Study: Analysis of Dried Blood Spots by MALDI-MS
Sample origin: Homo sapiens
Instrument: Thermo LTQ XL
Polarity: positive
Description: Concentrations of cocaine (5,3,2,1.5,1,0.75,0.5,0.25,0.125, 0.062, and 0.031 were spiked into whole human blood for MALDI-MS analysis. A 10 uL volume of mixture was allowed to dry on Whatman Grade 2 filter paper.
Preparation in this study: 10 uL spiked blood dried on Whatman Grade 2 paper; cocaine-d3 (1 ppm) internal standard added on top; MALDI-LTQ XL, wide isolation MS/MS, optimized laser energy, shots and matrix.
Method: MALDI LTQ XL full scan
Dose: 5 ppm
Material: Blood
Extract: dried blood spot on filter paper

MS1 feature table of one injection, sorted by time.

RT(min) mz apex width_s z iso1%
0.48 344.4 5.8e4 1 - -
0.48 425.3 5.7e4 2 - -
0.48 176.1 5.7e4 1 - -
0.48 162.2 5.7e4 1 - -
0.48 243.9 5.6e4 1 - -
0.48 415.3 5.6e4 2 - -
0.48 421.2 5.6e4 1 1 19
0.48 371.3 5.6e4 1 - -
0.48 192.1 5.6e4 1 - -
0.48 183.2 5.6e4 1 - -
0.48 310.5 5.6e4 2 - -
0.48 231.0 5.5e4 1 - -
0.48 286.0 5.5e4 1 - -
0.48 309.1 5.4e4 1 - -
0.48 205.2 5.3e4 1 - -
0.48 202.2 5.3e4 1 - -
0.48 311.1 5.3e4 2 - -
0.48 410.3 5.3e4 1 - -
0.48 166.1 5.3e4 1 - -
0.48 204.9 5.2e4 3 - -
0.48 412.3 5.2e4 1 - -
0.48 402.3 5.2e4 2 - -
0.48 393.3 5.1e4 1 - -
0.48 482.3 5.1e4 1 - -
0.48 368.3 5.1e4 1 1 31
0.48 437.2 5.1e4 2 - -
0.48 435.3 5.0e4 1 - -
0.48 237.1 5.0e4 2 - -
0.48 285.1 5.0e4 1 - -
0.48 422.2 4.9e4 3 - -
0.48 139.1 4.9e4 2 - -
0.48 287.1 4.8e4 2 - -
0.48 439.2 4.8e4 1 - -
0.48 172.2 4.8e4 1 - -
0.48 181.2 4.7e4 1 - -
0.48 201.3 4.7e4 1 - -
0.48 286.9 4.7e4 3 - -
0.48 249.7 4.7e4 2 - -
0.48 197.1 4.7e4 2 - -
0.48 358.5 4.6e4 2 - -
0.48 261.0 4.6e4 2 - -
0.48 161.2 4.6e4 2 - -
0.48 163.0 4.5e4 1 - -
0.48 483.2 4.5e4 2 - -
0.48 236.0 4.5e4 1 - -
0.48 232.9 4.4e4 2 - -
0.48 424.2 4.4e4 2 - -
0.48 449.2 4.3e4 1 - -
0.48 207.4 4.3e4 2 - -
0.48 382.3 4.3e4 2 - -
0.48 334.5 4.3e4 2 - -
0.48 404.2 4.2e4 1 - -
0.48 260.1 4.2e4 1 - -
0.48 206.2 4.2e4 1 - -
0.48 171.2 4.2e4 1 - -
0.48 485.1 4.2e4 1 - -
0.48 182.2 4.2e4 1 - -
0.48 193.2 4.2e4 1 - -
0.48 208.2 4.1e4 1 - -
0.48 407.2 4.0e4 1 - -
0.48 206.0 4.0e4 2 - -
0.48 496.3 4.0e4 2 - -
0.48 482.9 4.0e4 2 - -
0.48 433.3 4.0e4 2 - -
0.48 416.3 4.0e4 1 - -
0.48 167.0 4.0e4 3 - -
0.48 436.2 3.9e4 2 - -
0.48 211.0 3.9e4 1 - -
0.48 140.0 3.9e4 1 - -
0.48 207.0 3.9e4 2 - -
0.48 199.2 3.8e4 1 - -
0.48 406.3 3.7e4 2 - -
0.48 209.0 3.7e4 2 - -
0.48 394.3 3.7e4 1 - -
0.48 484.1 3.7e4 1 1 28
0.48 441.3 3.7e4 2 - -
0.48 438.2 3.7e4 1 - -
0.48 451.2 3.7e4 2 - -
0.48 431.2 3.7e4 1 - -
0.48 461.2 3.7e4 2 - -
0.48 419.2 3.6e4 1 - -
0.48 210.4 3.6e4 1 - -
0.48 473.2 3.6e4 2 - -
0.48 196.0 3.6e4 1 - -
0.48 447.2 3.6e4 2 - -
0.48 193.9 3.6e4 2 - -
0.48 234.1 3.5e4 2 - -
0.48 164.0 3.5e4 2 - -
0.48 167.3 3.5e4 1 - -
0.48 148.1 3.5e4 2 - -
0.48 200.2 3.5e4 1 - -
0.48 428.2 3.4e4 1 - -
0.48 448.3 3.4e4 3 - -
0.48 453.2 3.4e4 2 - -
0.48 199.9 3.3e4 1 - -
0.48 459.2 3.3e4 2 - -
0.48 440.2 3.3e4 1 - -
0.48 147.3 3.2e4 2 - -
0.48 195.0 3.2e4 2 - -
0.48 160.3 3.2e4 1 - -
0.48 450.2 3.2e4 1 - -
0.48 446.2 3.2e4 1 - -
0.48 408.4 3.1e4 3 - -
0.48 153.2 3.1e4 1 - -
0.48 465.2 3.1e4 1 - -
0.48 420.3 3.1e4 3 - -
0.48 168.0 3.0e4 1 - -
0.48 467.7 5.3e4 2 - -
0.48 319.2 4.6e4 2 - -
0.48 337.1 4.3e4 2 - -
0.48 331.1 4.1e4 2 - -
0.48 358.9 3.8e4 2 1 18
0.48 321.1 3.7e4 2 - -
0.48 323.2 3.4e4 3 - -
0.48 325.1 3.2e4 2 - -
0.48 358.1 2.9e4 2 - -
0.48 327.1 2.8e4 2 - -
0.48 380.8 2.8e4 2 - -
0.48 317.1 2.8e4 2 - -
0.48 212.1 2.5e4 2 - -
0.48 335.1 2.5e4 2 - -
0.48 405.0 2.4e4 2 - -
0.48 353.1 2.4e4 2 - -
0.48 132.0 2.0e4 2 - -
0.48 339.1 2.0e4 2 - -
0.48 338.1 1.8e4 2 - -
0.48 326.2 1.8e4 2 - -
0.48 201.0 1.6e4 3 - -
0.48 136.2 1.6e4 3 - -
0.48 111.2 1.5e4 3 - -
0.48 334.1 1.4e4 4 - -
0.48 342.0 1.4e4 5 - -
0.48 322.1 1.4e4 4 - -
0.48 158.1 1.4e4 2 - -
0.48 149.1 1.4e4 2 - -
0.48 170.2 1.4e4 2 - -
0.48 133.1 1.4e4 2 - -
0.48 381.9 1.3e4 4 - -
0.48 156.2 1.3e4 2 - -
0.48 379.0 1.2e4 3 - -
0.48 131.2 1.2e4 2 - -
0.48 159.0 9.7e3 6 - -
0.48 142.2 9.4e3 2 - -
0.48 134.0 9.3e3 2 - -
0.48 133.5 9.2e3 3 - -
0.48 146.0 8.9e3 2 - -
0.48 150.1 8.6e3 3 - -
0.48 418.9 8.5e3 3 - -
0.48 128.5 8.0e3 3 - -
0.48 145.3 6.3e3 2 - -
0.49 498.1 3.5e4 4 - -
0.49 141.2 1.1e4 5 - -
0.49 128.1 1.0e4 4 - -
0.49 323.1 8.4e3 5 - -
0.49 121.2 3.9e3 2 - -
0.49 457.9 3.7e3 4 - -
0.49 102.2 3.3e3 6 - -
0.49 135.2 2.9e3 4 - -
0.49 103.2 1.5e3 4 - -
0.49 491.5 2.5e3 3 - -
0.49 107.2 1.8e3 5 - -
0.49 91.2 1.1e3 1 - -
0.50 312.3 5.6e3 2 - -
0.50 488.1 5.0e3 5 - -
0.50 85.2 6.9e2 2 - -
0.51 464.7 2.3e3 1 - -
0.51 491.1 5.7e3 4 - -
0.51 86.0 1.5e2 2 - -
0.52 364.3 1.4e4 4 - -
0.52 463.1 7.6e3 4 - -
0.52 477.3 6.9e3 2 - -
0.52 475.1 5.9e3 4 - -
0.52 412.5 4.3e3 2 - -
0.52 90.2 2.2e2 3 - -
0.52 89.1 1.8e2 1 - -
0.52 90.7 1.8e-02 2 - -
0.53 88.9 2.1e2 2 - -
0.53 91.8 3.1e-02 3 - -
0.53 453.2 1.3e4 3 - -
0.53 470.2 1.0e4 3 - -
0.54 175.2 2.5e4 2 - -
0.54 94.4 2.1e4 1 - -
0.54 266.3 1.9e4 3 - -
0.54 357.2 1.9e4 3 - -
0.54 340.1 1.4e4 7 - -
0.54 280.3 1.3e4 2 - -
0.54 232.2 1.3e4 3 - -
0.54 239.3 1.2e4 2 - -
0.54 452.1 1.2e4 4 - -
0.54 205.3 1.1e4 2 - -
0.54 132.2 1.1e4 2 - -
0.54 448.2 9.3e3 4 - -
0.54 162.3 7.1e3 2 - -
0.54 127.2 4.8e3 2 - -
0.54 88.3 7.9e2 2 - -
0.54 319.2 2.9e4 3 - -
0.54 496.2 2.9e4 3 - -
0.54 381.2 2.8e4 2 - -
0.54 306.1 2.7e4 2 - -
0.54 187.3 2.6e4 2 - -
